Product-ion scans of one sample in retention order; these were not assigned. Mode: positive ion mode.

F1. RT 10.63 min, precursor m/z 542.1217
strong (>30%): 301.0596 542.1235
medium (5-30%): 223.0636 283.0527 299.0598 300.0590 302.0575 303.0630 346.9705 349.9698

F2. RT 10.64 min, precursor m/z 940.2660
strong (>30%): 237.0816 355.0714 356.0731 371.1018 429.0920
medium (5-30%): 223.0651 299.0623 357.0660 359.0265 372.1041

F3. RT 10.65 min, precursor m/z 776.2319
strong (>30%): 223.0709 299.0616 355.0729 356.0711 359.0326 493.3888
medium (5-30%): 225.0416 281.0516 286.1255 693.9886

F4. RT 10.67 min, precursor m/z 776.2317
strong (>30%): 299.0630 355.0670 359.0268 360.0278 494.3949
medium (5-30%): 223.0623 268.9759 356.0632 693.9866 773.5947

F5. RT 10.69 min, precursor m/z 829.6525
strong (>30%): 411.3615 412.3617 429.3740
medium (5-30%): 309.2770 383.2769 413.3685 430.3740 431.3709 699.4793 826.2073

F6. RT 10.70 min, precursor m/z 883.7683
strong (>30%): 591.2603 607.2543 609.2693 881.7543
medium (5-30%): 489.3936 531.2346 547.2377 606.2365 608.2595 883.7695

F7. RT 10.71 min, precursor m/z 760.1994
strong (>30%): 223.0649 299.0592 355.0701 356.0672 429.0911
medium (5-30%): 224.0631 281.0533 285.0043 300.0641 359.0280

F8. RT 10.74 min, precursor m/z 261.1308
strong (>30%): 261.1303
medium (5-30%): 174.8649 244.1146 246.9033 253.8882 259.1240
weak (<5%): 208.8828

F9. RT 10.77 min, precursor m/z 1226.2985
strong (>30%): 355.0689 356.0724 371.0989 372.0985 415.0339 429.0890 431.0957 445.1230 489.0542 563.0695

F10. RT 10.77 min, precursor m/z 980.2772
strong (>30%): 239.0946 299.0610 355.0707 415.0310 429.0883
medium (5-30%): 356.0674 360.0237 361.0291 417.0363 418.9948

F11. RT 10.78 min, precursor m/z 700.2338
strong (>30%): 299.0615 355.0700 356.0711 359.0291
medium (5-30%): 223.0651 225.0436 285.0097 300.0630 357.0694 429.0891

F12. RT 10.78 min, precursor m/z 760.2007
strong (>30%): 223.0640 299.0606 355.0702 356.0682
medium (5-30%): 225.0429 281.0504 300.0616 357.0700 359.0288 371.1004

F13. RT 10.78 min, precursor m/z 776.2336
strong (>30%): 355.0695 359.0277 475.0037 493.3944
medium (5-30%): 239.0938 281.0474 357.0569 400.9839 429.0921 460.9537

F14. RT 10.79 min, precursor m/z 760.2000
strong (>30%): 223.0627 299.0610 355.0698 357.0680
medium (5-30%): 225.0420 281.0516 285.0097 300.0608 356.0729 359.0252

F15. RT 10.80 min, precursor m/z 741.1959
strong (>30%): 225.0405 239.0964 281.0526 299.0624 355.0707 359.0280 360.0270 415.0380
medium (5-30%): 285.0073 416.0446

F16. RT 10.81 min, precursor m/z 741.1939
strong (>30%): 225.0429 299.0602 359.0280
medium (5-30%): 239.0998 281.0532 301.0586 341.0212 355.0678 360.0267 415.0338

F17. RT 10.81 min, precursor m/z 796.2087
strong (>30%): 237.0785 239.0761 299.0627 301.0609 355.0689 356.0703 357.0680 359.0269 361.0264 796.2049

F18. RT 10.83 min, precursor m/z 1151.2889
strong (>30%): 341.0198 355.0740 357.0535 359.0298 415.0324 417.0356 429.0948 489.0533 505.0838 563.0675

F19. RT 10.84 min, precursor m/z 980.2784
strong (>30%): 225.0471 239.0943 281.0505 295.1028 299.0627 355.0706 356.0725 359.0265 415.0355 429.0834

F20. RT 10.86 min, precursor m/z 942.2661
strong (>30%): 939.7549 940.7600
medium (5-30%): 223.0624 237.0786 355.0660 429.0940 767.6183 768.6248 881.7650 882.7484

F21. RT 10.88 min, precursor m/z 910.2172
strong (>30%): 299.0617 355.0698 400.9818 429.0871 475.0022 553.2178 577.5175 601.5159 629.2350 783.6068

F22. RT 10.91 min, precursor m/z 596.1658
strong (>30%): 239.0952 285.0110 299.0600 355.0699
medium (5-30%): 281.0474 286.0147 344.9732 356.0720 400.9943 418.9931

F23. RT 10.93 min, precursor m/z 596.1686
strong (>30%): 239.0959 281.0514 299.0618 355.0683 356.0717 402.9879 418.9895
medium (5-30%): 286.0077 346.9734 400.9834

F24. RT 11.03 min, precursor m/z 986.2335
strong (>30%): 225.0427 299.0638 355.0721 356.0755 357.0689 415.0354 416.0367 417.0322 431.0905 489.0542

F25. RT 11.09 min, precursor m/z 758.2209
strong (>30%): 299.0608 300.0589 341.0154 355.0739 359.0278
medium (5-30%): 225.0471 239.0962 281.0538 356.0691 429.0879

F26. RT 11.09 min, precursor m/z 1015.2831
strong (>30%): 237.0795 355.0693 429.0881
medium (5-30%): 223.0638 225.0433 238.0801 311.0999 360.0298 371.1131 431.0802

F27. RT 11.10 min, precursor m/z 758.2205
strong (>30%): 281.0502 299.0605 355.0679 359.0268 415.0356 429.0892
medium (5-30%): 239.0953 300.0610 341.0142 416.0405

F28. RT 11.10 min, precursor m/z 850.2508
strong (>30%): 221.0824 299.0601 355.0720 356.0729 359.0246 460.9518 475.0047 549.0233 550.0176 808.0121

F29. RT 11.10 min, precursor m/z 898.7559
strong (>30%): 591.2551 895.7272 896.7396 898.7492
medium (5-30%): 616.2603 617.5187 623.2886 624.2850 894.5472 895.5385

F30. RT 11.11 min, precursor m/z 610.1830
strong (>30%): 239.0950 285.0090 299.0613 355.0695 356.0688
medium (5-30%): 266.9996 286.0093 357.0672 400.9842 418.9933

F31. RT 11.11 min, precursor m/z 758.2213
strong (>30%): 281.0529 299.0609 355.0686 359.0279 415.0372
medium (5-30%): 225.0433 239.0935 300.0640 341.0165 360.0260

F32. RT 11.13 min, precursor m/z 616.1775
strong (>30%): 241.0912 286.0120 287.0071 299.0625 301.0590 302.0591 356.0721 357.0672 358.0692 359.0632

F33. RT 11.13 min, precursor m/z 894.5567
strong (>30%): 539.2460 540.2443 577.5192 601.5170 615.2561 616.2562 894.5684
medium (5-30%): 614.2376 618.5259 858.7437

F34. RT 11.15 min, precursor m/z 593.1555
strong (>30%): 239.0933 285.0096 299.0620 355.0677
medium (5-30%): 265.0182 300.0652 303.0228 346.9653 357.0685 401.9797

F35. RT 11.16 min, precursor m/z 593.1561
strong (>30%): 267.0004 267.9980 268.9839 285.0111 286.0108 299.0598 355.0680 418.9956
medium (5-30%): 356.0675 400.9904

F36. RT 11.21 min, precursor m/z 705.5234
strong (>30%): 705.5313
medium (5-30%): 211.1012 224.0622 238.0856 300.0623 301.0653 359.0299 360.0241 449.0856 462.2725

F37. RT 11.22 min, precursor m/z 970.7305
strong (>30%): 970.7336
medium (5-30%): 408.1774 502.3867 592.5405 594.9343 617.2532 690.2571 855.7322 900.7504 968.7063

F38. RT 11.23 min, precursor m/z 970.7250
strong (>30%): 968.7097 970.7333
medium (5-30%): 307.1271 362.1650 409.1858 594.9445 601.5340 913.6993 915.7001 967.6116

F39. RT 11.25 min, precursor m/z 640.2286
strong (>30%): 237.0798
medium (5-30%): 238.0807 239.0737 311.0931
weak (<5%): 207.0709 223.0621 225.0545 301.0496 417.0125 602.5829

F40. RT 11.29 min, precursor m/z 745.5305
strong (>30%): 745.5400
medium (5-30%): 333.2836 351.2888 377.3281 378.3258 610.9729 616.4219 710.6609 743.5354 743.7236

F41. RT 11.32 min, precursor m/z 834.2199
strong (>30%): 355.0694
medium (5-30%): 223.0610 281.0493 285.0125 299.0596 300.0602 356.0663 357.0718 359.0270 371.1043

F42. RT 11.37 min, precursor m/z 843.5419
strong (>30%): 503.2427 565.2434 566.2480
medium (5-30%): 504.2421 521.2565 567.2391 667.4461 840.1618 841.1673 843.5388

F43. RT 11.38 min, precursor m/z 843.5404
strong (>30%): 503.2425 565.2449 566.2491
medium (5-30%): 504.2497 521.2532 567.2413 839.1832 840.1794 841.1783 843.5420

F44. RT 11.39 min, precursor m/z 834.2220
strong (>30%): 299.0618 355.0694
medium (5-30%): 225.0420 281.0493 285.0075 300.0623 356.0704 357.0697 359.0275 429.0886

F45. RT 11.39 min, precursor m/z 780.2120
strong (>30%): 299.0609 301.0580 355.0712 356.0701 357.0661 361.0251 780.2075
medium (5-30%): 285.0070 287.0081 359.0302

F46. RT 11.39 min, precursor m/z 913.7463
strong (>30%): 607.2573 637.2594 638.2619 639.2787 783.6164 784.6121 785.6221 885.5472 913.7488
medium (5-30%): 577.2380

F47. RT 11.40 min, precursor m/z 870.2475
strong (>30%): 237.0794 238.0809 239.0785 299.0613 355.0696 356.0700 357.0685 358.0691 359.0287 361.0262

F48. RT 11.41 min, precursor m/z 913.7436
strong (>30%): 637.2687 783.6070 784.6086 913.7439
medium (5-30%): 355.0744 577.2452 617.5187 638.2629 639.2816 885.5463

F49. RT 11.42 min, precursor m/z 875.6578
strong (>30%): 593.2676 873.6326 875.6562
medium (5-30%): 553.2811 592.2742 597.2715 872.2173 872.5778 873.2151 873.5784

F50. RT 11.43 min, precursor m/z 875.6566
strong (>30%): 875.6595
medium (5-30%): 533.2500 593.2762 594.2832 596.2535 597.2709 872.2105 872.5773 873.5839 873.6382

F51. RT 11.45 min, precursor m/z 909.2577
strong (>30%): 239.0959 299.0633 355.0692 356.0665 357.0694 359.0291 429.0886 431.0884 783.6063
medium (5-30%): 221.0827

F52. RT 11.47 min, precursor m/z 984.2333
strong (>30%): 239.0952 299.0656 355.0716 371.0964 415.0349 475.0015 489.0522 563.0737 637.0801 923.7791

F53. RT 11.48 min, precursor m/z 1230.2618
strong (>30%): 357.0561 371.1108 415.0406 416.0460 1230.2583
medium (5-30%): 355.0668 356.0688 358.0579 433.0765 491.0441

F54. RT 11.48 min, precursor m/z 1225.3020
strong (>30%): 299.0589 355.0689 356.0737 357.0474 371.0984 415.0364 489.0533
medium (5-30%): 359.0408 417.0375 431.0611

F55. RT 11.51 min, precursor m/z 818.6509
strong (>30%): 818.6483
medium (5-30%): 238.0744 306.1289 517.5846 595.3997 663.5499 706.5301 765.2307 797.5469 816.6268

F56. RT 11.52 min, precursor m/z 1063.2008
strong (>30%): 1003.2475 1004.2465 1005.2442 1006.2458
medium (5-30%): 1005.3286 1007.2400 1008.2427
weak (<5%): 541.1124 541.1610 1009.2105

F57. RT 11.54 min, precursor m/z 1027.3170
strong (>30%): 467.1003 507.0962 541.1237 542.1305 543.1194 615.1481 616.1456
medium (5-30%): 419.0029 798.4771 1024.2125

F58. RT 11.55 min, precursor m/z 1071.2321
strong (>30%): 541.1219 542.1281 615.1403 1003.2363 1004.2499 1005.2446 1006.2397
medium (5-30%): 543.1213 616.1478 1007.2391

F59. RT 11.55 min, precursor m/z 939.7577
strong (>30%): 809.6276 810.6259 811.6343 881.7451 882.7584 939.7703
medium (5-30%): 545.3834 642.5063 655.5003 807.6219

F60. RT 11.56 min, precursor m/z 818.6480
strong (>30%): 818.6509
medium (5-30%): 550.4040 576.3909 595.3931 660.5091 662.5297 706.5239 707.5223 708.5240
weak (<5%): 816.5621

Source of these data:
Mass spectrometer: maXis
Study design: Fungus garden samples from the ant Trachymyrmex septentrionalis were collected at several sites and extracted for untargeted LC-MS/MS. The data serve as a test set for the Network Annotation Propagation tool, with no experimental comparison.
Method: C18 reversed phase, ESI, maXis Q-TOF
Run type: blank
Title: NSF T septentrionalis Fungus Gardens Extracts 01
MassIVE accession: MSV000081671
